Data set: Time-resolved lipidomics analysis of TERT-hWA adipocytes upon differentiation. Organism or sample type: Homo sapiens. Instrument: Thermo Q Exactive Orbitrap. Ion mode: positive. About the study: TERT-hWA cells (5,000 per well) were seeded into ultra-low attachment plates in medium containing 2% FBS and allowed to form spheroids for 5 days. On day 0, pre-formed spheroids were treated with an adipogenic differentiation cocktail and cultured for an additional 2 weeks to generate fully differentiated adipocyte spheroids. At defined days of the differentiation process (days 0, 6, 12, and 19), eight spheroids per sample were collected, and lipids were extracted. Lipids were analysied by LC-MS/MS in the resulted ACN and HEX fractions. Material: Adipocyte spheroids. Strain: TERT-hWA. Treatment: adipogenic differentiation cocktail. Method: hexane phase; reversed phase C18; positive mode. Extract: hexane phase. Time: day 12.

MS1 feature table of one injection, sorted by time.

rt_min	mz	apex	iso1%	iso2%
21.14	431.9171	7.5e4	-	-
21.14	684.8033	7.4e4	-	-
21.14	651.8667	7.3e4	-	-
21.14	358.2500	7.3e4	-	-
21.14	267.1582	6.8e4	-	-
21.14	499.9043	5.6e4	-	-
21.19	914.8160	3.7e5	71	-
21.19	933.7877	3.1e5	62	-
21.19	374.0627	9.2e4	-	-
21.19	359.2399	5.6e4	-	-
21.23	286.9070	8.3e4	-	-
21.28	380.3374	2.9e5	-	-
21.28	310.2227	1.4e5	-	-
21.28	351.3302	9.1e4	-	-
21.28	271.2270	9.0e4	-	-
21.28	594.6018	6.4e4	-	-
21.28	285.2980	6.2e4	-	-
21.28	362.7586	6.1e4	-	-
21.32	876.9414	3.1e5	-	-
21.32	981.8592	1.3e5	-	-
21.32	980.8531	1.2e5	-	-
21.32	1154.7066	8.9e4	-	-
21.37	939.7133	3.6e5	67	41
21.37	1017.7318	2.9e5	60	-
21.37	1085.7185	2.4e5	70	-
21.37	859.7736	2.1e5	-	-
21.37	992.8868	1.9e5	78	-
21.37	966.7342	1.9e5	50	-
21.37	1007.7032	1.3e5	73	-
21.37	1075.6861	1.3e5	74	-
21.37	881.6846	1.3e5	-	-
21.37	422.2897	9.3e4	-	-
21.37	295.2114	7.5e4	-	-
21.41	832.7760	1.8e5	-	-
21.41	760.2214	9.4e4	-	-
21.41	300.2169	9.0e4	-	-
21.41	293.2102	8.2e4	-	-
21.41	379.2516	7.8e4	-	-
21.41	272.2220	6.2e4	-	-
21.41	773.2737	5.7e4	-	-
21.45	384.3468	6.6e4	-	-
21.50	314.2689	2.3e5	-	-
21.50	324.2748	1.9e5	-	-
21.50	255.1957	1.1e5	-	-
21.50	462.1464	7.5e4	-	-
21.50	388.2547	7.0e4	-	-
21.50	252.1805	6.0e4	-	-
21.54	850.6765	3.3e5	64	-
21.54	881.8267	3.0e5	-	-
21.54	833.7594	2.8e5	-	-
21.54	1059.7028	2.3e5	55	-
21.54	966.8692	2.1e5	49	-
21.54	860.8053	1.6e5	62	-
21.54	981.6887	9.5e4	-	-
21.54	1049.6734	8.9e4	82	-
21.54	406.2799	6.0e4	-	-
21.59	913.6987	2.8e5	70	48
21.59	991.7151	2.7e5	65	-
21.59	702.8641	1.9e5	-	-
21.59	851.0434	1.4e5	-	-
21.59	1127.6908	1.1e5	-	-
21.59	772.2744	8.4e4	-	-
21.59	583.3777	6.9e4	-	-
21.63	989.8327	1.1e5	-	-
21.63	855.8257	1.1e5	69	-
21.63	855.6726	8.9e4	-	-
21.63	838.8388	8.2e4	-	-
21.63	322.2222	6.6e4	-	-
21.63	300.2531	6.2e4	-	-
21.68	921.7900	1.2e5	59	-
21.68	942.8476	1.0e5	68	-
21.68	959.8022	5.8e4	-	-
21.68	328.2482	5.8e4	-	-
21.72	612.5568	7.3e4	-	-
21.72	446.8878	6.8e4	-	-
21.72	277.1418	6.0e4	-	-
21.77	871.7604	1.0e5	-	-
21.77	272.2584	6.7e4	-	-
21.81	834.7915	4.0e5	58	-
21.81	894.8474	3.3e5	68	-
21.81	839.7467	1.3e5	56	-
21.81	887.6836	9.8e4	-	-
21.81	965.6982	8.9e4	-	-
21.81	286.2011	5.1e4	-	-
21.86	824.6896	3.7e5	-	-
21.86	895.7721	3.5e5	64	22
21.86	824.8357	2.8e5	-	-
21.86	646.4592	7.8e4	-	-
21.86	358.2504	7.0e4	-	-
21.86	312.2530	5.8e4	-	-
21.90	911.7453	7.5e4	-	-
21.90	867.7417	7.1e4	-	-
21.90	963.8187	7.0e4	-	-
21.94	416.3739	8.7e4	-	-
21.94	465.3773	6.1e4	-	-
21.99	378.9007	7.2e4	-	-
21.99	708.5119	6.9e4	-	-
21.99	478.1784	5.3e4	-	-
21.99	310.9130	5.0e4	-	-
22.03	808.7771	2.5e5	67	-
22.03	843.7411	2.3e5	67	-
22.03	358.2012	2.0e5	30	-
22.03	813.7318	1.5e5	-	-
22.03	374.0634	8.5e4	-	-
22.08	869.6993	3.8e5	59	-
22.08	324.2171	3.2e5	18	-
22.08	951.7784	2.8e5	77	-
22.08	843.6839	2.7e5	47	-
22.08	255.0588	2.4e5	-	-
22.08	576.5359	1.9e5	-	-
22.08	885.7311	1.0e5	-	-
22.08	422.3265	9.4e4	-	-
22.08	363.9301	8.3e4	-	-
22.08	431.9178	7.8e4	-	-
22.08	638.6568	5.7e4	-	-
22.08	414.1830	5.5e4	-	-
22.08	271.1525	5.2e4	-	-
22.12	569.4335	2.8e5	35	-
22.12	624.8481	2.5e5	-	-
22.12	961.8209	1.7e5	77	-
22.12	372.0659	9.3e4	-	-
22.12	802.6967	7.7e4	-	-
22.12	842.6708	5.9e4	-	-
22.16	420.9682	6.5e4	-	-
22.21	481.2845	7.1e4	-	-
22.21	303.2895	5.3e4	-	-
22.26	933.8638	3.1e5	-	-
22.26	298.3471	1.0e5	-	-
22.26	261.1311	7.9e4	-	-
22.26	694.8329	7.6e4	-	-
22.26	357.1471	6.0e4	-	-
22.30	634.8768	2.7e5	-	-
22.30	696.6075	2.0e5	51	-
22.30	583.8795	1.6e5	-	-
22.30	982.8801	1.1e5	67	-
22.30	665.4613	1.0e5	-	-
22.30	616.8163	9.9e4	-	-
22.30	988.9268	9.3e4	78	-
22.30	719.8549	7.3e4	-	-
22.30	709.8262	7.0e4	-	-
22.30	604.7905	5.9e4	-	-
22.35	284.9104	2.8e5	-	-
22.35	388.3426	2.6e5	-	-
22.35	703.7097	2.0e5	50	-
22.35	515.8924	1.5e5	-	-
22.35	403.2330	1.4e5	-	-
22.35	477.3329	1.1e5	-	-
22.35	679.6274	9.0e4	-	-
22.35	904.7401	8.5e4	-	-
22.35	818.7817	7.2e4	-	-
22.35	270.9780	6.9e4	-	-
22.35	422.2904	6.2e4	-	-
22.39	386.3784	2.8e5	-	-
22.39	330.2195	2.8e5	-	-
22.39	546.8320	1.9e5	-	-
22.39	293.1967	1.7e5	-	-
22.39	363.1720	1.4e5	-	-
22.39	344.8661	1.4e5	-	-
22.39	668.6355	1.3e5	-	-
22.39	257.2266	1.3e5	-	-
22.39	548.8291	1.3e5	-	-
22.39	682.8070	1.2e5	-	-
22.39	860.8075	1.1e5	-	-
22.39	573.8507	1.1e5	-	-
22.39	386.1518	1.0e5	-	-
22.39	470.8126	7.5e4	-	-
22.39	536.8036	7.1e4	-	-
22.39	488.3953	6.2e4	-	-
22.39	563.8223	5.9e4	-	-
22.44	283.2633	3.9e5	-	-
22.44	556.8606	3.6e5	-	-
22.44	422.8822	2.3e5	-	-
22.44	447.9046	2.2e5	-	-
22.44	478.8445	2.2e5	-	-
22.44	490.8699	1.6e5	-	-
22.44	558.8577	1.3e5	-	-
22.44	425.3654	1.3e5	-	-
22.44	344.1047	8.7e4	-	-
22.44	326.2542	7.9e4	-	-
22.48	944.8640	1.4e5	83	-
22.48	888.8390	1.2e5	-	-
22.48	559.5180	1.0e5	-	-
22.48	750.7945	9.6e4	-	-
22.48	684.8041	7.7e4	-	-
22.53	626.8450	8.3e4	-	-
22.53	383.3314	6.5e4	-	-
22.53	385.2353	5.2e4	-	-
22.57	692.8355	2.0e5	-	-
22.57	614.8194	1.4e5	-	-
22.57	264.9286	7.4e4	-	-
22.57	268.1756	5.0e4	-	-
22.61	962.9112	1.3e5	71	-
22.61	651.8675	8.7e4	-	-
22.61	828.8116	8.2e4	-	-
22.61	948.8962	7.3e4	-	-
22.66	465.3777	7.1e4	-	-
22.70	892.8335	2.2e5	61	-
22.70	898.7368	7.3e4	-	-
22.70	708.5130	5.5e4	-	-
22.70	429.2619	5.3e4	-	-
22.75	862.8238	1.8e5	56	-
22.75	867.7790	8.8e4	-	-
22.75	923.8067	7.2e4	-	-
22.75	327.1418	5.7e4	-	-
22.79	872.7201	9.5e4	-	-
22.83	894.8442	5.8e4	-	-
22.83	897.7889	5.7e4	-	-
22.83	332.8403	5.3e4	-	-
22.88	873.7320	3.9e5	58	19
22.88	462.1473	7.9e4	-	-
22.88	325.2210	6.1e4	-	-
22.88	583.3785	5.8e4	-	-
22.88	291.1938	5.5e4	-	-
22.88	308.2074	5.0e4	-	-
22.88	480.1587	4.7e4	-	-
22.92	984.8969	2.0e5	76	-
22.92	979.8109	1.3e5	69	-
22.92	641.8386	9.2e4	-	-
22.92	389.2546	5.3e4	-	-
22.97	836.8084	2.2e5	52	-
22.97	866.8187	1.2e5	61	-
22.97	359.2053	5.5e4	-	-
22.97	268.1993	5.2e4	-	-
22.97	368.4255	5.0e4	-	-
23.02	841.7635	1.1e5	-	-
23.02	989.8525	7.9e4	70	-
23.02	358.2508	5.8e4	-	-
23.02	520.4376	5.4e4	-	-
23.02	278.1318	4.8e4	-	-
23.11	258.1706	4.6e4	-	-
23.15	953.7949	2.0e5	59	-
23.15	464.3742	1.9e5	-	-
23.15	961.8958	9.4e4	-	-
23.15	372.0664	8.6e4	-	-
23.15	362.7595	5.8e4	-	-
23.15	338.2325	5.8e4	-	-
23.15	368.2922	5.6e4	-	-
23.15	371.8852	5.3e4	-	-
23.15	310.9134	4.7e4	-	-
23.20	464.2934	5.4e4	-	-
23.20	326.3422	5.2e4	-	-
23.20	631.8101	4.5e4	-	-
23.25	792.7097	4.9e4	-	-
23.29	430.2442	7.4e4	-	-
23.29	810.7926	6.9e4	-	-
23.29	541.4515	5.1e4	-	-
23.34	752.7919	5.5e4	-	-
23.38	916.8714	1.2e5	56	-
23.38	972.8971	6.8e4	-	-
23.38	319.2847	4.7e4	-	-
23.47	674.7753	4.7e4	-	-
23.47	455.3143	4.7e4	-	-
23.47	308.2074	4.6e4	-	-
23.52	255.1208	4.8e4	-	-
23.56	927.7796	1.1e5	57	-
23.56	414.1837	6.4e4	-	-
23.61	946.8810	9.4e4	74	-
23.61	439.8725	5.7e4	-	-
23.61	488.3960	4.6e4	-	-
23.66	896.8003	5.3e4	-	-
23.70	577.5395	8.2e4	-	-
23.70	289.1777	5.2e4	-	-
23.70	336.2022	4.4e4	-	-
23.75	359.2053	5.1e4	-	-
23.79	991.8678	2.5e5	71	-
23.79	1007.8413	8.1e4	-	-
23.79	429.8442	5.0e4	-	-
23.79	406.7860	4.2e4	-	-
23.84	885.7897	1.7e5	-	-
23.84	1012.9276	5.1e4	-	-
23.84	330.1702	5.0e4	-	-
23.84	379.2528	4.7e4	-	-
23.84	847.7592	4.5e4	-	-
23.93	920.8651	7.0e4	-	-
23.93	752.7916	5.5e4	-	-
23.93	291.8718	5.2e4	-	-
23.93	274.1648	5.0e4	-	-
23.93	894.8489	4.9e4	-	-
23.98	325.1629	4.7e4	-	-
24.02	981.8253	1.2e5	64	-
24.02	446.8885	6.4e4	-	-
24.02	499.9056	5.9e4	-	-
24.02	277.1782	4.3e4	-	-
24.06	278.2694	4.7e4	-	-
24.11	272.2224	5.5e4	-	-
24.11	309.1679	5.2e4	-	-
24.11	402.3583	4.7e4	-	-
24.11	283.1755	4.1e4	-	-
24.16	271.0332	8.3e4	-	-
24.16	434.7809	5.3e4	-	-
24.16	284.2224	4.6e4	-	-
24.20	944.9018	8.2e4	-	-
24.24	455.3141	4.4e4	-	-
24.29	389.2544	5.6e4	-	-
24.33	429.3195	5.9e4	-	-
24.33	323.1470	4.5e4	-	-
24.38	955.8087	6.9e4	-	-
24.42	939.8366	2.5e5	60	23
24.42	368.4255	5.2e4	-	-
24.42	327.1786	5.2e4	-	-
24.42	310.9133	5.0e4	-	-
24.42	368.2648	4.5e4	-	-
24.42	288.2536	4.2e4	-	-
24.42	402.3583	4.1e4	-	-
24.47	631.8101	5.1e4	-	-
24.47	406.7860	4.9e4	-	-
24.52	538.8005	5.9e4	-	-
24.52	384.3474	5.0e4	-	-
24.52	311.1844	5.0e4	-	-
24.52	297.1690	4.1e4	-	-
24.60	570.4374	1.6e5	-	-
24.60	1014.9444	1.3e5	62	-
24.60	274.1715	6.8e4	-	-
24.60	365.3460	4.7e4	-	-
24.60	281.2110	3.9e4	-	-
24.65	356.3892	4.6e4	-	-
24.69	429.2617	5.4e4	-	-
24.69	504.8484	5.2e4	-	-
24.69	317.1942	5.1e4	-	-
24.69	464.2932	5.0e4	-	-
24.69	362.7594	5.0e4	-	-
24.69	352.2339	5.0e4	-	-
24.74	420.9687	6.5e4	-	-
24.78	334.1862	6.0e4	-	-
24.78	323.1470	4.9e4	-	-
24.78	291.1570	3.9e4	-	-
24.83	913.8239	7.1e4	-	-
24.83	255.1207	5.0e4	-	-
24.83	316.2123	4.7e4	-	-
24.83	341.9305	4.4e4	-	-
24.87	908.8653	1.5e5	59	-
24.87	297.1314	4.9e4	-	-
24.87	335.2562	4.7e4	-	-
24.87	736.5442	4.6e4	-	-
24.92	377.2691	4.5e4	-	-
24.96	988.9280	3.0e5	68	28
24.96	478.9275	4.0e4	-	-
25.00	993.8833	1.2e5	75	-
25.00	352.9828	5.3e4	-	-
25.05	381.3412	5.6e4	-	-
25.05	281.1364	4.6e4	-	-
25.05	672.7779	3.9e4	-	-
25.10	283.1755	4.3e4	-	-
25.14	363.3109	5.2e4	-	-
25.14	378.2130	4.6e4	-	-
25.14	567.5741	3.8e4	-	-
25.18	631.8098	5.8e4	-	-
25.18	330.2641	4.9e4	-	-
25.18	257.1748	4.5e4	-	-
25.23	583.3785	5.9e4	-	-
25.27	967.8680	1.8e5	66	-
25.27	309.1676	4.6e4	-	-
25.27	400.8849	4.4e4	-	-
25.27	341.2673	3.8e4	-	-
25.32	341.9303	3.9e4	-	-
25.36	736.5444	4.4e4	-	-
25.36	388.8593	4.4e4	-	-
25.41	308.9405	4.8e4	-	-
25.41	256.0797	3.9e4	-	-
25.45	326.3421	5.9e4	-	-
25.45	773.2758	5.3e4	-	-
25.50	818.7809	4.9e4	-	-
25.54	936.8962	1.1e5	63	-
25.54	287.9617	5.2e4	-	-
25.54	257.2115	4.3e4	-	-
25.54	362.2272	4.3e4	-	-
25.58	315.1498	5.2e4	-	-
25.58	328.2484	4.8e4	-	-
25.58	304.3001	4.6e4	-	-
25.63	612.8795	8.0e4	-	-
25.63	269.0746	7.4e4	-	-
25.63	371.8851	5.2e4	-	-
25.63	548.3758	4.3e4	-	-
25.67	406.7859	5.8e4	-	-
25.67	736.5438	5.3e4	-	-
25.67	284.2223	4.9e4	-	-
25.67	394.3013	4.5e4	-	-
25.67	413.3237	3.9e4	-	-
25.72	464.2928	5.6e4	-	-
25.72	308.2072	5.5e4	-	-
25.72	1016.9585	5.2e4	-	-
25.72	585.3762	4.8e4	-	-
25.72	672.7779	4.7e4	-	-
25.72	415.3167	4.6e4	-	-
25.72	408.3328	4.6e4	-	-
25.72	539.5426	4.3e4	-	-
25.76	434.7808	5.5e4	-	-
25.76	300.2169	5.1e4	-	-
25.76	352.2338	4.9e4	-	-
25.76	832.2418	4.3e4	-	-
25.80	519.3607	5.3e4	-	-
25.80	349.2368	5.1e4	-	-
25.80	854.7291	4.5e4	-	-
25.85	670.8381	5.4e4	-	-
25.85	796.7398	4.7e4	-	-
25.89	391.1078	6.1e4	-	-
25.89	402.3584	5.1e4	-	-
25.89	468.8730	4.2e4	-	-
25.94	442.3033	6.0e4	-	-
25.94	335.2560	5.1e4	-	-
